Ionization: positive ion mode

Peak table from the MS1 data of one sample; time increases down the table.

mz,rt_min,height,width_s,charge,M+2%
607.822,3.03,9.4e3,2,-,-
783.855,3.03,7.4e3,3,2,-
427.167,3.03,2.5e4,2,1,33
608.386,3.03,9.7e3,1,-,-
449.148,3.03,9.3e3,1,-,-
179.063,3.03,8.4e3,3,-,-
363.169,3.03,7.3e3,3,-,-
553.951,3.04,5.1e4,2,3,-
283.096,3.04,2.4e4,2,1,-
142.052,3.04,2.0e4,2,-,-
226.105,3.04,2.0e4,2,-,-
151.057,3.04,1.5e4,3,2,-
830.418,3.04,1.4e4,2,2,-
566.262,3.04,1.2e4,3,3,-
425.202,3.04,8.8e3,2,2,-
425.454,3.04,8.7e3,2,-,-
204.123,3.04,8.7e3,3,-,-
430.222,3.04,8.2e3,2,-,-
274.137,3.04,4.2e4,2,2,-
186.111,3.04,2.1e4,2,-,-
301.108,3.04,1.1e4,3,-,-
547.264,3.04,9.4e3,2,-,-
665.343,3.04,7.4e3,3,-,-
665.351,3.05,8.0e3,3,-,-
527.764,3.05,6.0e3,2,-,-
400.193,3.05,4.0e4,2,1,-
587.793,3.05,1.9e4,2,2,-
587.540,3.05,1.3e4,2,2,-
646.843,3.05,7.0e3,2,2,-
790.879,3.05,6.3e3,3,2,-
532.917,3.06,4.6e4,2,3,-
399.940,3.06,3.9e4,2,2,-
799.371,3.06,1.1e4,2,-,-
545.565,3.06,1.1e4,2,3,-
678.864,3.06,7.1e3,2,2,-
527.592,3.06,6.7e3,2,3,-
360.211,3.06,6.1e3,2,-,-
633.825,3.06,2.5e4,2,2,-
633.576,3.06,1.7e4,2,2,-
844.425,3.06,9.6e3,2,3,-
643.311,3.06,9.4e3,2,-,-
607.312,3.06,8.6e3,2,2,-
607.561,3.06,8.4e3,2,2,-
643.060,3.06,6.5e3,2,2,-
690.344,3.08,1.9e4,2,1,-
721.346,3.08,1.5e4,2,2,-
364.651,3.08,1.2e4,2,-,-
484.245,3.08,9.5e3,2,-,-
576.302,3.08,8.7e3,3,-,-
493.884,3.08,8.4e3,2,3,-
370.916,3.08,6.4e3,2,-,-
457.176,3.08,2.0e4,2,-,-
370.668,3.08,8.2e3,2,2,-
459.175,3.08,6.8e3,2,-,-
491.259,3.09,4.6e4,2,3,-
471.002,3.09,3.9e4,2,-,-
736.877,3.09,2.6e4,2,2,-
471.251,3.09,2.4e4,2,-,-
556.991,3.09,2.1e4,2,3,-
736.381,3.09,1.8e4,2,-,-
542.796,3.09,1.3e4,2,2,-
466.497,3.09,1.3e4,2,-,-
480.485,3.09,1.2e4,2,2,-
480.237,3.09,1.1e4,2,-,-
503.906,3.09,1.0e4,2,3,-
639.982,3.09,9.7e3,2,3,-
466.752,3.09,8.9e3,2,-,-
471.501,3.09,8.8e3,2,-,-
480.732,3.09,8.2e3,1,-,-
378.431,3.09,6.7e3,2,-,-
634.658,3.09,6.2e3,2,3,-
940.486,3.09,6.2e3,2,-,-
336.166,3.09,1.9e4,2,1,-
652.409,3.09,6.6e3,2,-,-
500.243,3.10,9.6e3,2,3,-
634.855,3.10,7.4e3,2,-,-
564.305,3.10,6.5e3,2,-,-
539.945,3.10,6.1e3,2,-,-
757.885,3.10,4.9e4,2,2,-
388.934,3.10,2.8e4,2,2,-
518.240,3.10,2.4e4,2,3,-
389.186,3.10,2.2e4,2,-,-
423.572,3.10,1.4e4,2,3,-
590.819,3.10,1.3e4,2,2,-
620.318,3.10,9.0e3,2,2,-
693.853,3.10,8.7e3,2,2,-
776.858,3.10,7.2e3,2,2,-
530.891,3.10,6.4e3,2,3,-
486.584,3.11,4.7e4,2,3,-
729.376,3.11,1.5e4,2,2,-
374.678,3.11,7.9e3,2,-,-
499.234,3.11,7.7e3,3,-,-
374.928,3.11,7.5e3,2,-,-
520.786,3.11,7.2e3,2,-,-
726.339,3.11,4.2e4,2,2,-
548.051,3.11,2.0e4,2,-,-
547.799,3.11,1.6e4,2,2,-
243.206,3.11,1.5e4,2,-,-
651.662,3.11,6.9e3,2,-,-
621.307,3.11,6.5e3,2,2,-
730.063,3.11,6.3e3,2,3,-
548.553,3.11,6.3e3,2,-,-
612.070,3.12,2.3e4,2,2,-
611.816,3.12,2.0e4,2,2,-
497.217,3.12,1.3e4,2,3,-
506.768,3.12,1.1e4,2,-,-
815.415,3.12,8.4e3,2,3,-
674.683,3.12,7.0e3,2,3,-
940.511,3.12,4.4e4,2,1,12
470.983,3.12,4.2e4,2,-,-
680.359,3.12,4.0e4,2,1,10
506.518,3.12,1.8e4,2,-,-
471.486,3.12,1.1e4,2,-,-
962.488,3.12,9.5e3,2,1,-
500.724,3.12,9.2e3,2,-,-
461.756,3.12,8.7e3,2,2,-
621.554,3.12,7.4e3,2,-,-
984.474,3.12,6.8e3,2,-,-
321.499,3.12,6.7e3,2,3,-
761.057,3.13,1.0e4,2,-,-
793.438,3.13,6.6e3,2,-,-
571.051,3.13,7.6e3,2,-,-
761.400,3.13,7.0e3,2,-,-
361.708,3.13,6.9e3,2,-,-
681.510,3.14,1.1e4,2,-,-
681.681,3.14,8.8e3,2,-,-
817.617,3.14,8.0e3,3,-,-
817.817,3.14,7.3e3,2,-,-
681.848,3.14,6.6e3,2,-,-
726.667,3.14,1.6e4,2,3,-
273.166,3.14,1.3e4,3,-,-
713.420,3.14,1.2e4,2,-,-
465.215,3.14,9.0e3,3,1,-
436.605,3.14,6.2e3,2,-,-
357.215,3.14,6.2e3,2,2,-
545.254,3.15,3.4e4,2,2,-
545.005,3.15,2.8e4,2,2,-
726.674,3.15,1.6e4,3,3,-
229.139,3.15,1.3e4,6,-,-
465.210,3.15,9.4e3,2,1,-
721.013,3.15,6.3e3,2,3,-
239.088,3.15,2.4e4,3,-,-
619.009,3.15,1.7e4,2,3,-
464.514,3.15,1.5e4,2,-,-
217.107,3.15,7.3e3,3,-,-
465.008,3.15,7.0e3,1,-,-
562.307,3.15,6.6e3,2,-,-
600.002,3.16,1.9e4,2,3,-
450.504,3.16,1.4e4,2,-,-
450.252,3.16,1.4e4,2,2,-
460.251,3.16,6.4e3,1,-,-
554.753,3.16,6.2e3,3,-,-
394.195,3.16,2.6e4,2,1,-
383.167,3.16,1.5e4,2,1,-
667.015,3.16,1.2e4,3,-,-
666.840,3.16,1.0e4,3,3,-
184.002,3.17,1.3e4,192,-,-
800.207,3.17,9.8e3,2,-,-
220.096,3.17,9.7e3,3,-,-
800.009,3.17,7.3e3,3,-,-
800.406,3.17,6.8e3,3,-,-
667.342,3.17,6.8e3,3,-,-
204.105,3.17,1.2e4,2,-,-
615.006,3.17,9.7e3,2,3,-
573.735,3.17,7.2e3,2,-,-
638.256,3.18,7.0e3,2,2,-
600.655,3.19,1.7e4,2,-,-
241.105,3.19,1.0e4,2,-,-
569.289,3.19,9.7e3,2,3,-
120.080,3.19,2.3e4,2,1,-
192.102,3.19,2.0e4,2,1,-
147.536,3.19,1.4e4,2,-,-
159.043,3.19,1.2e4,2,-,-
260.090,3.19,1.1e4,2,-,-
317.079,3.19,1.0e4,2,-,-
138.531,3.19,1.0e4,2,-,-
600.988,3.19,8.4e3,2,-,-
506.296,3.19,6.1e3,2,1,-
581.325,3.20,2.0e4,2,2,-
494.249,3.20,1.7e4,2,2,-
286.227,3.21,3.6e4,2,2,-
534.792,3.21,1.0e4,2,-,-
534.544,3.21,8.9e3,2,2,-
682.859,3.21,9.1e3,3,2,-
141.958,3.21,6.8e3,94,-,-
682.604,3.21,6.7e3,2,2,-
546.486,3.21,6.2e3,2,-,-
682.853,3.22,9.6e3,3,2,-
581.643,3.22,2.3e4,2,3,-
601.516,3.22,6.2e3,2,-,-
576.326,3.23,4.5e4,2,-,-
423.171,3.23,3.3e4,2,1,36
576.071,3.23,3.0e4,2,2,-
576.824,3.23,1.4e4,2,-,-
561.304,3.23,1.0e4,2,-,-
767.754,3.23,9.1e3,2,3,-
791.422,3.24,3.1e4,2,2,-
633.341,3.24,3.0e4,2,-,-
633.540,3.24,2.5e4,2,-,-
633.140,3.24,1.8e4,2,1,-
633.742,3.24,1.7e4,2,-,-
791.172,3.24,1.6e4,2,2,-
441.840,3.24,8.3e3,2,-,-
641.130,3.24,7.6e3,2,-,-
640.930,3.24,7.5e3,2,-,-
633.943,3.24,7.4e3,2,-,-
792.170,3.24,7.3e3,3,-,-
450.685,3.24,6.3e3,2,-,-
643.281,3.24,6.1e3,2,2,-
610.661,3.24,8.1e3,3,3,-
626.584,3.24,7.4e3,2,2,-
645.597,3.25,2.8e4,2,-,-
645.347,3.25,2.1e4,2,2,-
545.304,3.25,1.2e4,2,2,-
626.838,3.25,1.2e4,2,-,-
655.085,3.25,1.0e4,2,-,-
860.126,3.25,9.9e3,2,3,-
646.095,3.25,9.8e3,2,-,-
654.832,3.25,7.3e3,2,2,-
524.272,3.25,7.2e3,3,-,-
727.403,3.25,6.7e3,2,-,-
232.169,3.25,1.5e4,2,-,-
545.557,3.25,1.3e4,2,2,-
174.127,3.25,1.1e4,2,-,-
726.733,3.25,7.7e3,2,-,-
655.329,3.25,6.7e3,3,-,-
622.348,3.26,1.4e4,2,2,-
641.327,3.26,6.6e3,3,2,-
259.203,3.26,2.3e4,3,1,-
427.885,3.26,7.0e3,2,3,-
718.029,3.27,2.9e4,2,3,-
548.512,3.27,8.6e3,2,-,-
548.763,3.27,6.7e3,2,-,-
730.677,3.27,6.7e3,2,3,-
203.063,3.27,1.1e4,4,-,-
548.269,3.27,7.4e3,3,-,-
666.347,3.27,6.2e3,2,2,-
256.168,3.28,8.0e3,2,-,-
641.809,3.29,1.9e4,2,2,-
631.342,3.29,1.4e4,2,2,-
440.859,3.29,1.2e4,2,3,-
631.087,3.29,1.1e4,2,2,-
717.710,3.29,7.4e3,2,-,-
239.966,3.29,6.8e3,33,-,-
677.328,3.30,1.9e4,2,2,-
538.788,3.30,9.2e3,2,-,-
141.000,3.30,8.2e3,19,-,-
538.537,3.30,7.9e3,2,2,-
464.535,3.30,7.3e3,2,3,-
732.643,3.30,5.1e4,2,-,-
732.142,3.30,3.5e4,2,1,-
299.109,3.30,3.2e4,2,1,-
741.877,3.30,7.9e3,2,2,-
593.703,3.30,7.7e3,2,-,-
975.846,3.30,7.2e3,2,3,-
593.906,3.30,6.8e3,2,-,-
748.876,3.31,2.5e4,2,2,-
584.817,3.31,1.0e4,2,-,-
406.652,3.31,8.0e3,2,2,-
584.567,3.31,7.3e3,2,2,-
512.570,3.31,6.6e3,2,-,-
645.660,3.31,2.8e4,2,3,-
744.682,3.31,1.5e4,3,-,-
910.055,3.31,9.2e3,4,-,-
666.854,3.31,6.3e3,2,2,-
575.988,3.32,1.2e4,2,3,-
712.368,3.32,1.0e4,3,-,-
909.829,3.32,7.5e3,3,3,-
556.981,3.32,6.2e3,2,3,-
770.888,3.32,2.2e4,2,2,-
819.049,3.32,1.3e4,3,-,-
744.775,3.32,1.2e4,3,-,-
909.943,3.32,9.7e3,4,-,-
285.131,3.32,7.2e3,2,-,-
854.436,3.32,7.0e3,3,-,-
752.396,3.32,6.7e3,2,2,-
527.247,3.32,6.1e3,2,-,-
769.340,3.33,3.0e4,3,-,-
781.412,3.33,2.7e4,2,3,-
247.086,3.33,2.1e4,2,-,-
726.861,3.33,2.1e4,2,2,-
886.959,3.33,2.0e4,2,2,-
453.472,3.33,1.9e4,2,2,-
604.295,3.33,1.9e4,2,3,-
453.724,3.33,1.8e4,2,-,-
665.020,3.33,7.8e3,2,3,-
596.050,3.33,7.8e3,2,-,-
917.455,3.33,4.0e4,2,2,-
468.722,3.33,2.8e4,2,2,-
651.059,3.33,1.5e4,3,-,-
727.363,3.33,1.5e4,2,2,-
939.742,3.33,1.2e4,4,-,-
905.923,3.33,7.3e3,3,-,-
582.274,3.33,7.1e3,2,-,-
526.752,3.33,6.9e3,2,-,-
936.428,3.33,6.8e3,1,2,-
779.896,3.33,6.7e3,1,2,-
637.271,3.33,6.6e3,2,3,-
619.301,3.33,6.3e3,2,3,-
497.559,3.33,6.0e3,2,3,-
705.310,3.34,2.9e4,3,-,-
624.627,3.34,2.8e4,2,3,-
598.317,3.34,2.8e4,2,2,-
468.975,3.34,2.4e4,2,-,-
689.019,3.34,2.1e4,2,3,-
391.180,3.34,9.0e3,2,-,-
478.211,3.34,6.6e3,2,-,-
469.474,3.34,6.5e3,2,-,-
581.285,3.34,6.5e3,2,2,-
526.503,3.34,6.1e3,2,2,-
762.378,3.34,5.0e4,2,2,-
679.857,3.34,3.9e4,2,2,-
679.605,3.34,2.5e4,2,2,-
544.293,3.34,2.1e4,2,2,-
544.547,3.34,1.8e4,2,-,-
725.392,3.34,1.5e4,2,3,-
521.242,3.34,1.4e4,2,-,-
551.676,3.34,1.0e4,2,-,-
819.900,3.34,7.3e3,2,-,-
544.086,3.34,6.6e3,2,-,-
551.476,3.34,6.5e3,2,-,-
391.434,3.34,6.3e3,2,-,-
411.862,3.34,6.1e3,2,3,-
869.924,3.35,2.9e4,2,2,-
240.150,3.35,2.0e4,2,-,-
906.126,3.35,1.4e4,2,3,-
592.936,3.35,1.3e4,2,3,-
603.289,3.35,1.2e4,2,3,-
905.803,3.35,1.0e4,2,1,-
444.954,3.35,8.9e3,2,2,-
738.383,3.35,8.7e3,3,-,-
551.875,3.35,8.4e3,2,-,-
642.579,3.35,6.3e3,2,-,-
769.521,3.35,1.6e4,4,-,-
738.139,3.35,1.2e4,2,2,-
833.001,3.35,7.1e3,2,-,-
832.795,3.35,6.7e3,2,-,-
846.070,3.36,2.6e4,5,-,-
769.427,3.36,2.2e4,5,-,-
846.272,3.36,1.9e4,5,-,-
939.961,3.36,1.6e4,5,-,-
370.509,3.36,1.4e4,2,3,-
555.256,3.36,9.1e3,2,2,-
737.890,3.36,8.1e3,2,1,-
722.888,3.36,7.0e3,2,2,-
769.249,3.36,2.8e4,3,-,-
940.072,3.36,1.6e4,5,-,-
939.852,3.36,1.3e4,5,3,-
562.633,3.36,8.5e3,2,3,-
940.296,3.36,8.3e3,4,-,-
927.936,3.37,8.3e3,2,2,-
942.397,3.37,8.3e3,2,2,-
692.817,3.37,1.7e4,2,2,-
474.864,3.37,1.7e4,2,3,-
762.738,3.37,1.4e4,2,-,-
711.790,3.37,1.2e4,2,2,-
763.074,3.37,9.0e3,2,-,-
703.805,3.37,8.2e3,2,2,-
719.620,3.38,8.8e3,2,-,-
663.948,3.39,1.4e4,2,-,-
786.917,3.39,1.3e4,2,2,-
624.136,3.39,1.0e4,2,-,-
624.341,3.39,9.3e3,1,-,-
726.912,3.39,8.8e3,2,-,-
688.367,3.39,8.5e3,2,-,-
664.145,3.39,8.1e3,2,-,-
688.565,3.39,7.3e3,2,-,-
553.124,3.39,7.2e3,2,3,-
623.934,3.39,6.1e3,2,1,-
825.440,3.39,6.0e3,2,-,-
656.362,3.39,4.4e4,2,-,-
655.756,3.39,4.2e4,2,1,-
819.445,3.39,3.8e4,2,1,-
663.544,3.39,2.4e4,2,1,-
656.558,3.39,2.2e4,2,-,-
663.746,3.39,2.0e4,2,-,-
829.176,3.39,1.4e4,2,2,-
663.344,3.39,1.2e4,2,1,-
755.147,3.39,8.2e3,3,-,-
786.668,3.39,7.5e3,2,2,-
922.736,3.39,6.6e3,3,-,-
922.507,3.39,6.5e3,3,-,-
629.736,3.39,6.2e3,2,-,-
629.937,3.39,6.2e3,2,-,-
411.192,3.40,4.5e4,2,-,-
426.674,3.40,3.6e4,2,-,-
463.143,3.40,1.5e4,2,1,38
509.139,3.40,1.5e4,2,-,-
377.184,3.40,1.5e4,2,-,-
126.127,3.40,1.4e4,2,-,-
447.387,3.40,1.2e4,2,-,-
829.424,3.40,1.2e4,2,-,-
855.370,3.40,1.0e4,2,1,-
654.017,3.40,8.0e3,2,3,-
830.666,3.40,6.6e3,4,-,-
784.810,3.40,6.4e3,2,-,-
923.813,3.41,6.3e3,2,3,-
613.092,3.41,2.3e4,2,-,-
612.838,3.41,1.6e4,2,2,-
613.589,3.41,8.2e3,2,-,-
